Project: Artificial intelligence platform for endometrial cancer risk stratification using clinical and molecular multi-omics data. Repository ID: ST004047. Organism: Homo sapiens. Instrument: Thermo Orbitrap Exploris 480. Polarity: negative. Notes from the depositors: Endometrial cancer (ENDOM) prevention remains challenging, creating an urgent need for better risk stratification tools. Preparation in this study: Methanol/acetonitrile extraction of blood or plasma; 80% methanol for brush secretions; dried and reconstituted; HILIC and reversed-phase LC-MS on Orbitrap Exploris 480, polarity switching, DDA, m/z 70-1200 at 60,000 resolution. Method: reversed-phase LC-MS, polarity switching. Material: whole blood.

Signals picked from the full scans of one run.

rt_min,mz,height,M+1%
6.47,369.174,7.0e7,21
6.47,302.661,7.3e6,32
6.49,246.075,1.8e7,26
6.57,251.129,1.0e7,15
6.57,263.628,9.3e6,29
6.59,448.307,3.8e7,31
6.61,239.092,7.4e8,13
6.61,195.102,2.0e8,12
6.61,261.074,6.4e7,12
6.61,501.174,2.1e7,24
6.61,465.249,1.6e7,33
6.61,523.156,1.5e7,33
6.61,217.084,1.5e7,11
6.61,545.138,1.2e7,28
6.61,324.070,1.2e7,15
6.61,343.077,9.0e6,17
6.61,151.113,8.0e6,13
6.62,100.934,9.4e6,-
6.63,435.134,1.4e7,24
6.63,141.092,9.9e6,10
6.63,229.144,9.5e6,12
6.64,241.144,7.9e6,16
6.65,511.291,1.7e7,32
6.67,146.966,9.4e6,-
6.67,129.092,7.1e6,8
6.68,613.359,1.0e7,35
6.71,146.966,8.1e6,-
6.72,367.158,1.2e9,22
6.72,449.161,2.3e7,26
6.72,452.136,2.0e7,22
6.72,757.305,1.1e7,48
6.73,301.119,2.9e7,17
6.74,397.169,8.1e6,24
6.76,464.301,8.3e7,28
6.76,100.934,1.1e7,-
6.77,374.245,4.0e7,25
6.77,424.885,7.3e6,14
6.78,185.118,4.5e7,10
6.79,224.062,1.0e8,22
6.79,311.666,1.2e7,35
6.80,223.028,6.1e7,-
6.80,239.060,2.6e7,-
6.80,225.059,8.8e6,25
6.81,427.216,1.4e7,24
6.81,499.291,8.4e6,30
6.81,497.275,7.4e6,25
6.83,230.062,8.9e7,21
6.84,337.142,8.9e6,16
6.84,371.190,7.0e6,24
6.88,369.174,8.5e7,21
6.88,187.134,1.8e7,10
6.88,570.341,1.0e7,32
6.89,238.077,5.9e7,23
6.89,496.304,8.4e6,24
6.90,183.139,8.9e6,11
6.94,514.284,2.9e7,28
6.94,225.070,7.2e6,19
6.96,165.092,5.0e7,12
6.96,627.375,9.5e6,35
6.99,239.085,1.7e7,23
6.99,495.296,1.5e7,-
6.99,143.108,8.2e6,8
6.99,270.207,8.2e6,16
7.00,391.285,3.3e7,26
7.00,255.160,1.5e7,15
7.01,397.205,1.8e8,24
7.05,443.156,7.4e6,26
7.07,369.174,3.2e8,21
7.07,451.177,1.1e7,24
7.08,581.240,1.2e7,38
7.08,407.244,1.1e7,28
7.08,454.152,8.8e6,24
7.09,224.062,5.1e7,21
7.12,143.108,4.6e7,8
7.12,167.108,1.5e7,11
7.13,293.176,3.4e7,19
7.15,187.134,1.6e7,10
7.16,254.623,4.8e7,30
7.16,399.221,2.6e7,24
7.16,257.176,1.5e7,16
7.19,407.280,1.2e7,29
7.19,321.147,7.3e6,18
7.20,311.223,1.4e7,21
7.20,242.176,7.3e6,15
7.22,263.628,2.6e7,27
7.26,257.176,1.5e7,15
7.27,213.149,1.1e7,13
7.28,448.306,3.6e8,29
7.28,530.310,2.0e7,32
7.28,533.284,8.6e6,31
7.30,395.189,4.4e7,23
7.32,89.024,3.3e7,3
7.32,116.928,1.0e7,-
7.32,344.998,9.0e6,-
7.32,179.144,7.8e6,15
7.33,267.124,2.4e8,15
7.33,223.134,5.8e7,14
7.33,289.106,2.4e7,15
7.33,391.285,1.8e7,25
7.33,427.216,7.6e6,23
7.36,193.123,2.5e7,13
7.36,279.614,1.0e7,26
7.38,146.966,1.1e7,-
7.40,481.281,1.6e7,28
7.41,399.221,2.1e7,23
7.45,448.307,5.6e7,28
7.47,498.289,8.2e7,29
7.48,369.174,4.1e7,22
7.50,398.936,1.6e7,7
7.50,213.150,7.3e6,15
7.52,157.123,5.0e7,10
7.52,283.191,1.2e7,17
7.52,321.147,8.9e6,15
7.53,169.123,1.3e8,11
7.53,251.126,8.1e6,16
7.53,307.191,7.5e6,21
7.58,313.238,8.0e6,21
7.58,115.921,7.9e6,-
7.59,277.181,2.5e8,19
7.59,299.163,1.0e7,22
7.62,146.966,1.4e7,-
7.63,239.165,1.4e7,15
7.63,215.165,1.2e7,13
7.66,233.155,2.9e7,18
7.66,498.289,2.4e7,30
7.68,368.976,9.6e7,8
7.68,412.966,1.7e7,10
7.69,255.631,3.1e7,28
7.74,195.139,1.5e7,13
7.75,391.285,5.4e7,27
7.75,309.207,4.1e7,20
7.75,376.226,3.7e7,20
7.78,447.275,9.9e6,26
7.78,403.285,9.2e6,27
7.80,443.280,1.2e7,29
7.82,285.207,2.5e7,19
7.82,463.306,9.1e6,28
7.83,183.139,1.2e8,12
7.83,223.134,1.5e7,14
7.85,600.330,1.7e7,33
7.85,526.293,1.4e7,31
7.86,391.285,2.4e7,27
7.88,171.139,1.8e8,11
7.88,195.139,1.9e7,13
7.88,295.228,9.8e6,19
7.89,576.330,1.7e7,30
7.89,502.294,1.6e7,28
7.91,315.254,1.2e7,21
7.92,280.622,9.5e6,31
7.92,498.263,8.8e6,27
7.93,429.301,4.2e7,30
7.94,328.162,7.4e6,37
7.95,526.315,5.4e7,27
7.95,452.278,4.8e7,23
7.95,271.228,2.4e7,17
7.96,279.233,1.6e7,18
7.96,474.262,8.4e6,24
7.99,221.155,1.9e7,16
7.99,418.973,1.4e7,9
7.99,455.317,7.3e6,33
8.00,241.181,1.5e7,14
8.02,237.149,2.6e7,15
8.03,311.223,1.8e8,19
8.03,295.228,2.0e7,22
8.03,431.317,1.9e7,34
8.03,100.934,1.8e7,-
8.03,333.205,1.7e7,20
8.04,293.212,1.4e7,19
8.06,478.294,6.0e7,26
8.06,552.331,5.7e7,28
8.08,626.346,8.7e7,37
8.08,552.309,6.2e7,30
8.08,250.145,2.5e7,15
8.10,498.930,9.7e7,9
8.11,453.322,9.4e6,30
8.11,267.197,9.3e6,18
8.12,578.346,1.7e8,30
8.12,100.934,1.5e7,-
8.12,564.330,1.1e7,31
8.13,504.309,1.1e8,27
8.13,197.155,6.4e7,13
8.13,279.233,2.9e7,19
8.13,581.321,1.1e7,32
8.13,570.341,8.4e6,24
8.16,602.346,2.1e8,32
8.16,524.278,1.9e8,30
8.16,528.309,1.8e8,30
8.16,303.233,1.6e7,23
8.16,588.330,1.3e7,33
8.16,605.321,1.3e7,29
8.16,1067.609,8.0e6,64
8.17,297.243,6.3e7,20
8.17,295.228,1.4e7,-
8.19,185.155,8.7e6,11
8.21,453.322,1.1e7,31
8.22,578.346,4.9e8,31
8.22,504.309,4.2e8,28
8.22,279.233,4.6e7,20
8.22,564.330,2.8e7,31
8.22,1097.677,2.7e7,63
8.22,581.321,2.4e7,32
8.22,100.934,1.9e7,-
8.22,378.241,1.6e7,21
8.24,500.278,2.6e8,28
8.24,530.895,3.7e7,8
8.24,115.921,1.0e7,-
8.25,205.160,1.8e8,15
8.25,540.330,1.5e7,28
8.25,1019.610,1.3e7,53
8.25,466.294,1.3e7,25
8.25,481.353,1.2e7,34
8.25,247.170,8.9e6,24
8.27,449.254,4.5e7,28
8.27,468.970,1.2e7,-
8.27,243.196,8.1e6,16
8.28,115.921,1.1e7,-
8.28,277.166,8.1e6,13
8.29,476.278,4.3e8,25
8.29,995.609,1.4e7,53
8.32,526.293,1.4e7,26
8.33,223.170,2.1e8,15
8.33,313.238,2.9e7,20
8.34,115.921,1.1e7,-
8.34,566.346,7.7e6,28
8.35,281.248,1.8e7,18
8.35,146.966,8.0e6,-
8.37,604.361,8.0e7,33
8.37,530.325,7.6e7,30
8.37,628.361,9.3e6,34
8.37,607.336,7.8e6,34
8.37,305.248,7.1e6,21
8.38,363.254,1.0e7,25
8.38,319.264,9.4e6,23
8.40,554.346,4.0e8,29
8.40,255.233,7.6e7,17
8.40,1049.677,2.2e7,56
8.43,351.254,7.0e6,24
8.44,249.186,1.8e7,18
8.45,301.166,3.8e7,17
8.45,211.170,1.3e7,14
8.46,526.294,2.4e7,31
8.46,502.294,2.4e7,28
8.47,580.361,2.9e7,33
8.47,299.259,2.0e7,21
8.47,269.212,7.0e6,17
8.48,489.358,3.4e7,32
8.48,339.254,1.7e7,23
8.49,199.170,3.9e8,13
8.49,694.502,3.3e7,47
8.51,452.278,4.0e7,25
8.51,435.311,8.1e6,33
8.52,540.330,4.7e7,30
8.52,557.320,4.5e7,26
8.53,554.346,5.8e8,30
8.53,480.309,5.5e8,25
8.53,1049.677,3.0e7,58
8.53,115.921,1.6e7,-
8.53,518.967,7.5e6,-
8.53,83.025,7.5e6,-
8.56,249.186,5.4e7,18
8.56,295.228,1.7e7,20
8.57,1075.693,9.4e6,57
8.57,223.028,8.1e6,-
8.58,265.148,2.6e8,13
8.58,566.346,1.9e7,33
8.59,580.361,2.6e8,31
8.59,506.325,2.5e8,27
8.59,452.278,1.5e8,23
8.59,281.248,2.7e7,23
8.59,583.336,2.1e7,25
8.59,1101.708,1.2e7,62
8.61,225.186,1.7e8,16
8.61,365.269,7.4e7,24
8.61,275.201,3.8e7,18
8.61,528.309,7.2e6,33
8.63,479.282,9.2e6,-
8.64,297.153,3.3e7,17
8.64,479.336,7.6e6,-
8.65,389.270,1.2e7,27
8.65,319.264,1.0e7,26
8.66,481.353,1.2e7,34
8.67,478.294,2.1e8,23
8.67,463.343,3.0e7,-
8.67,606.377,1.6e7,34
8.67,532.341,1.5e7,31
8.67,115.921,1.4e7,-
8.67,461.327,1.1e7,35
8.68,100.934,2.8e7,-
8.68,537.416,1.1e7,35
8.68,83.025,8.8e6,-
8.69,225.186,3.0e8,15
8.71,407.280,7.0e6,23
8.72,464.314,5.1e7,25
8.72,538.351,3.5e7,31
8.72,115.921,1.5e7,-
8.73,100.934,2.8e7,-
8.75,466.330,4.9e7,27
8.75,540.367,3.5e7,30
8.75,377.270,9.8e6,24
8.76,251.201,2.3e8,17
8.76,568.362,4.1e7,30
8.76,494.325,4.0e7,28
8.76,341.270,1.3e7,22
8.76,353.270,8.4e6,27
8.77,213.186,2.0e7,13
8.77,83.025,1.0e7,-
8.78,301.217,2.2e8,23
8.79,465.358,4.5e7,31
8.79,643.288,7.8e6,30
8.80,517.390,4.8e7,35
8.80,449.327,8.8e6,28
8.82,309.174,5.3e7,16
8.82,436.283,4.9e7,21
8.82,492.346,3.6e7,30
8.82,566.382,2.9e7,33
8.83,115.921,1.7e7,-
8.83,271.228,9.7e6,14
8.84,415.322,7.3e7,29
8.84,507.368,7.0e6,29
8.85,100.934,3.7e7,-
8.85,293.212,1.2e7,19
8.85,485.385,1.1e7,36
8.85,438.299,8.2e6,28
8.86,483.369,2.2e7,38
8.87,277.217,3.4e9,20
8.87,417.301,3.0e7,25
8.87,462.299,2.2e7,34
8.87,457.353,1.9e7,33
8.87,577.424,8.5e6,-
8.88,311.168,1.4e8,18
8.88,619.288,1.4e8,31
8.89,800.580,3.1e7,48
8.89,491.374,1.8e7,34
8.90,582.377,8.4e7,31
8.90,508.340,6.7e7,26
8.90,353.200,3.1e7,19
8.90,437.327,2.0e7,28
8.90,441.358,1.3e7,31
8.90,568.361,8.2e6,-
8.91,297.243,2.8e7,17
8.91,489.358,2.4e7,34
8.94,397.226,1.4e7,21
8.94,421.226,7.1e6,26
8.95,327.233,1.6e9,24
8.95,283.243,5.6e7,22
8.96,595.288,7.4e7,26
8.96,391.285,5.8e7,28
8.96,313.238,2.7e7,22
8.96,431.316,2.3e7,23
8.96,265.217,2.1e7,20
8.96,481.236,1.6e7,29
8.96,722.512,1.4e7,45
8.96,509.383,1.0e7,-
8.96,515.374,7.3e6,41
8.97,850.596,2.4e7,51
8.97,451.343,1.1e7,34
8.98,393.301,1.5e7,28
8.99,582.377,2.3e8,32
8.99,508.340,2.3e8,28
8.99,585.352,3.5e7,30
8.99,283.264,3.0e7,19
8.99,568.361,2.0e7,33
8.99,1105.740,1.4e7,62
8.99,239.202,9.7e6,19
9.00,528.273,1.7e7,26
9.00,307.228,9.7e6,21
9.01,227.201,1.6e9,16
9.01,750.565,5.9e7,44
9.02,279.233,1.5e7,20
9.04,291.233,8.1e6,-
9.05,271.228,1.2e8,17
9.05,443.316,2.6e7,31
9.05,386.237,9.7e6,32
9.06,303.232,2.2e9,22
9.06,826.596,3.1e7,47
9.06,776.580,2.1e7,52
9.06,259.243,1.4e7,15
9.06,583.256,1.4e7,33
9.07,253.217,2.7e9,18
9.07,507.273,1.1e7,28
9.08,480.309,1.0e8,24
9.08,457.236,2.8e7,26
9.08,504.273,1.7e7,26
9.09,535.400,1.6e7,45
9.10,329.248,3.4e8,23
9.10,621.304,2.1e7,32
9.11,242.176,4.3e7,-
9.11,419.317,2.7e7,31
9.11,457.353,8.7e6,-
9.11,157.123,8.6e6,-
9.12,115.921,2.8e7,-
9.13,293.179,2.3e8,15
9.13,802.596,1.1e7,-
9.15,463.343,3.6e7,-
9.15,297.243,1.6e7,18
9.15,399.327,1.6e7,24
9.15,368.280,7.4e6,-
9.15,479.338,7.0e6,-
9.16,279.233,6.6e9,20
9.16,325.184,2.2e8,20
